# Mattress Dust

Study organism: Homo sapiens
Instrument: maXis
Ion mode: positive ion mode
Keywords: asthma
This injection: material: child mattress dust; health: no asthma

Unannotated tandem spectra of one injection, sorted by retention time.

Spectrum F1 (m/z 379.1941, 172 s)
m/z 377.1736, height 14
m/z 379.1951, height 100

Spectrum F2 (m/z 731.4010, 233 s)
m/z 731.4015, height 100

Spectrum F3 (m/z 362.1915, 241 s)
m/z 133.0828, height 34
m/z 359.6779, height 39
m/z 362.1919, height 100

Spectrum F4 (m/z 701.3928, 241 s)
m/z 701.3918, height 100

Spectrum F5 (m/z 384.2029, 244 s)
m/z 384.2030, height 100
m/z 384.7025, height 21

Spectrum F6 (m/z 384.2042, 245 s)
m/z 381.6942, height 12
m/z 384.2029, height 100

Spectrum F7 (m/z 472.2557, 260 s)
m/z 133.0898, height 5
m/z 469.2483, height 6
m/z 469.7550, height 7
m/z 472.2549, height 100

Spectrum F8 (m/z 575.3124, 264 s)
m/z 133.0841, height 5
m/z 572.8033, height 9
m/z 575.3119, height 100

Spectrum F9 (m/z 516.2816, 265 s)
m/z 133.0854, height 7
m/z 166.0915, height 6
m/z 514.2758, height 8
m/z 516.2814, height 100

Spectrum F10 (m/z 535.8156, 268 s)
m/z 166.0890, height 100
m/z 196.0805, height 91

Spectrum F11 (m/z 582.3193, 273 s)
m/z 144.0739, height 10
m/z 579.8149, height 6
m/z 580.3091, height 5
m/z 582.3225, height 100

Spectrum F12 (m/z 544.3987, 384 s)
m/z 135.0816, height 14
m/z 142.1602, height 13
m/z 186.1833, height 10
m/z 186.2235, height 5
m/z 209.1160, height 6
m/z 488.3353, height 15
m/z 544.3975, height 100

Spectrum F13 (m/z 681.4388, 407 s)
m/z 679.4518, height 2
m/z 681.4395, height 100

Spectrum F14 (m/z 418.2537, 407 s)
m/z 119.0846, height 100
m/z 120.0888, height 30
m/z 171.0007, height 24
m/z 415.7437, height 45

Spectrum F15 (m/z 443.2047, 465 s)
m/z 142.9384, height 21
m/z 319.2235, height 5
m/z 339.2414, height 5
m/z 443.2051, height 100

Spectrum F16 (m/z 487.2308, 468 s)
m/z 142.9386, height 12
m/z 313.2742, height 5
m/z 365.1461, height 11
m/z 367.2871, height 6
m/z 383.1541, height 12
m/z 401.1669, height 18
m/z 402.1729, height 7
m/z 407.2741, height 8
m/z 419.1780, height 41
m/z 420.1803, height 7
m/z 437.1912, height 16
m/z 438.1909, height 5
m/z 487.2317, height 100

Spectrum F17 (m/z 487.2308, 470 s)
m/z 142.9385, height 12
m/z 313.2703, height 5
m/z 365.1450, height 7
m/z 383.1567, height 13
m/z 384.1516, height 5
m/z 401.1672, height 20
m/z 407.2770, height 5
m/z 419.1742, height 59
m/z 420.1872, height 7
m/z 421.1806, height 6
m/z 437.1882, height 27
m/z 438.1877, height 6
m/z 442.1941, height 4
m/z 487.2303, height 100

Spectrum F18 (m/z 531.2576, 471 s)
m/z 411.3072, height 10
m/z 451.3079, height 5
m/z 531.2564, height 100

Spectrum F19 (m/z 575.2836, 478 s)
m/z 133.0889, height 5
m/z 456.3470, height 6
m/z 495.3380, height 5
m/z 573.3943, height 4
m/z 575.2820, height 100

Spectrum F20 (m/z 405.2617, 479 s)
m/z 283.2622, height 15
m/z 284.2684, height 17
m/z 285.2628, height 5
m/z 293.1373, height 9
m/z 405.2612, height 100

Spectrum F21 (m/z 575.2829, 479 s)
m/z 455.3308, height 8
m/z 495.3242, height 6
m/z 573.3973, height 4
m/z 575.2830, height 100

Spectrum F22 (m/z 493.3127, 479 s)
m/z 213.1595, height 11
m/z 227.2042, height 5
m/z 493.3148, height 100

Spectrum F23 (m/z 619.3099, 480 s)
m/z 499.3602, height 11
m/z 500.3708, height 3
m/z 501.3724, height 3
m/z 539.3536, height 5
m/z 617.3723, height 4
m/z 619.3107, height 100

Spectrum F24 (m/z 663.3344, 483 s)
m/z 543.3892, height 6
m/z 544.3892, height 2
m/z 661.3094, height 2
m/z 661.4009, height 3
m/z 663.3354, height 100

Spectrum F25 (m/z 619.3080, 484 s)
m/z 144.0789, height 6
m/z 499.3588, height 10
m/z 539.3536, height 7
m/z 617.3660, height 6
m/z 619.3094, height 100

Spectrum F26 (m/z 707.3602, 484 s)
m/z 587.4050, height 2
m/z 607.4346, height 3
m/z 705.4096, height 3
m/z 707.3604, height 100

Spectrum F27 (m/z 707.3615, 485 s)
m/z 587.4073, height 3
m/z 607.4241, height 3
m/z 707.3610, height 100

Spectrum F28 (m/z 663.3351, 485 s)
m/z 663.3340, height 100

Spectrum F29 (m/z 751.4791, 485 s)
m/z 650.4561, height 5
m/z 751.4790, height 100

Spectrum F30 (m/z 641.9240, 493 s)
m/z 133.0865, height 17
m/z 166.0929, height 10
m/z 177.1114, height 14
m/z 333.1866, height 14
m/z 377.2125, height 15
m/z 639.4097, height 100
m/z 640.4080, height 75
